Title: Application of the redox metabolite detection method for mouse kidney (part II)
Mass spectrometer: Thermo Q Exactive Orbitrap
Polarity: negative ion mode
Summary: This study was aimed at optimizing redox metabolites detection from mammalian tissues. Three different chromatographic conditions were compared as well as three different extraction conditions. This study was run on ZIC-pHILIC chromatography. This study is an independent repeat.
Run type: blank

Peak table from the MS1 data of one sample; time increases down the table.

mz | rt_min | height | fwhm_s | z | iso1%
220.147 | 10.43 | 4.7e4 | 4 | - | -
238.128 | 10.43 | 4.0e4 | 12 | - | -
182.931 | 10.43 | 3.6e4 | 15 | - | -
169.123 | 10.43 | 3.5e4 | 17 | - | -
314.931 | 10.43 | 3.0e4 | 9 | - | -
72.993 | 10.43 | 2.4e4 | 13 | - | -
197.987 | 10.46 | 4.8e4 | 60 | - | -
94.977 | 10.46 | 3.3e4 | 11 | - | -
185.118 | 10.46 | 3.0e4 | 20 | - | -
111.045 | 10.46 | 2.8e4 | 15 | - | -
460.847 | 10.46 | 2.8e4 | 7 | - | -
228.205 | 10.46 | 2.5e4 | 11 | - | -
325.876 | 10.46 | 2.4e4 | 7 | - | -
241.145 | 10.50 | 4.0e4 | 19 | - | -
182.956 | 10.50 | 3.7e4 | 13 | - | -
206.937 | 10.50 | 3.4e4 | 11 | - | -
236.105 | 10.50 | 2.6e4 | 7 | - | -
138.988 | 10.50 | 2.4e4 | 15 | - | -
370.869 | 10.54 | 5.6e4 | 14 | - | -
378.859 | 10.54 | 2.7e4 | 9 | - | -
368.872 | 10.54 | 2.5e4 | 13 | - | -
399.873 | 10.54 | 2.4e4 | 7 | - | -
355.873 | 10.54 | 2.4e4 | 7 | - | -
160.949 | 10.57 | 4.3e4 | 48 | - | -
256.902 | 10.57 | 3.9e4 | 17 | - | -
336.869 | 10.57 | 3.5e4 | 20 | - | -
93.019 | 10.57 | 3.2e4 | 11 | - | -
179.056 | 10.57 | 2.7e4 | 44 | - | -
277.145 | 10.57 | 2.4e4 | 15 | - | -
117.056 | 10.61 | 4.5e4 | 22 | - | -
436.828 | 10.61 | 3.9e4 | 9 | - | -
199.098 | 10.61 | 3.8e4 | 17 | - | -
172.142 | 10.61 | 3.1e4 | 17 | - | -
159.066 | 10.61 | 2.7e4 | 13 | - | -
223.077 | 10.61 | 2.4e4 | 9 | - | -
125.061 | 10.61 | 2.4e4 | 13 | - | -
149.097 | 10.65 | 5.1e4 | 120 | - | -
213.186 | 10.65 | 4.1e4 | 33 | - | -
103.040 | 10.65 | 3.5e4 | 17 | - | -
116.080 | 10.65 | 2.8e4 | 9 | - | -
354.871 | 10.68 | 5.2e4 | 5 | - | -
99.045 | 10.68 | 3.7e4 | 20 | - | -
260.918 | 10.68 | 2.4e4 | 24 | - | -
110.025 | 10.72 | 5.4e4 | 9 | - | -
278.881 | 10.72 | 5.4e4 | 29 | - | -
145.014 | 10.72 | 4.5e4 | 101 | - | -
235.905 | 10.72 | 4.5e4 | 8 | - | -
394.864 | 10.72 | 4.0e4 | 9 | - | -
282.911 | 10.72 | 3.7e4 | 8 | - | -
150.002 | 10.72 | 3.3e4 | 37 | - | -
332.875 | 10.72 | 2.6e4 | 9 | - | -
223.076 | 10.72 | 2.4e4 | 7 | - | -
103.004 | 10.76 | 5.6e4 | 50 | - | -
516.788 | 10.76 | 2.9e4 | 7 | - | -
125.900 | 10.76 | 2.6e4 | 13 | - | -
247.931 | 10.76 | 2.5e4 | 15 | - | -
197.958 | 10.79 | 4.5e4 | 44 | - | -
168.949 | 10.79 | 3.4e4 | 28 | - | -
182.931 | 10.79 | 3.1e4 | 24 | - | -
222.927 | 10.79 | 2.7e4 | 6 | - | -
329.925 | 10.79 | 2.7e4 | 7 | - | -
254.926 | 10.79 | 2.6e4 | 9 | - | -
190.931 | 10.79 | 2.6e4 | 9 | - | -
143.035 | 10.79 | 2.5e4 | 13 | - | -
228.205 | 10.79 | 2.5e4 | 7 | - | -
308.883 | 10.79 | 2.4e4 | 9 | - | -
312.901 | 10.83 | 5.5e4 | 18 | - | -
170.028 | 10.83 | 4.0e4 | 13 | - | -
187.098 | 10.83 | 3.8e4 | 30 | - | -
380.906 | 10.83 | 2.4e4 | 11 | - | -
259.921 | 10.86 | 5.2e4 | 22 | - | -
91.040 | 10.86 | 4.3e4 | 59 | - | -
321.895 | 10.86 | 3.7e4 | 10 | - | -
116.080 | 10.86 | 3.4e4 | 33 | - | -
337.898 | 10.86 | 3.3e4 | 15 | - | -
227.071 | 10.86 | 3.3e4 | 20 | - | -
266.151 | 10.86 | 3.1e4 | 15 | - | -
338.895 | 10.86 | 2.7e4 | 33 | - | -
206.047 | 10.86 | 2.6e4 | 11 | - | -
239.909 | 10.86 | 2.5e4 | 10 | - | -
278.928 | 10.86 | 2.5e4 | 8 | - | -
260.880 | 10.86 | 2.5e4 | 9 | - | -
390.838 | 10.86 | 2.5e4 | 4 | - | -
114.936 | 10.86 | 2.4e4 | 13 | - | -
206.938 | 10.86 | 2.4e4 | 11 | - | -
155.071 | 10.90 | 4.1e4 | 46 | - | -
128.997 | 10.90 | 3.9e4 | 15 | - | -
432.849 | 10.90 | 2.6e4 | 7 | - | -
236.105 | 10.90 | 2.6e4 | 7 | - | -
199.098 | 10.90 | 2.5e4 | 13 | - | -
173.082 | 10.90 | 2.5e4 | 22 | - | -
116.035 | 10.94 | 4.0e4 | 46 | - | -
378.858 | 10.94 | 3.5e4 | 10 | - | -
182.956 | 10.94 | 3.5e4 | 28 | - | -
391.908 | 10.94 | 3.3e4 | 20 | - | -
149.995 | 10.94 | 3.2e4 | 11 | - | -
110.025 | 10.94 | 3.0e4 | 11 | - | -
346.888 | 10.94 | 2.6e4 | 7 | - | -
122.025 | 10.97 | 4.1e4 | 48 | - | -
131.071 | 10.97 | 3.7e4 | 13 | - | -
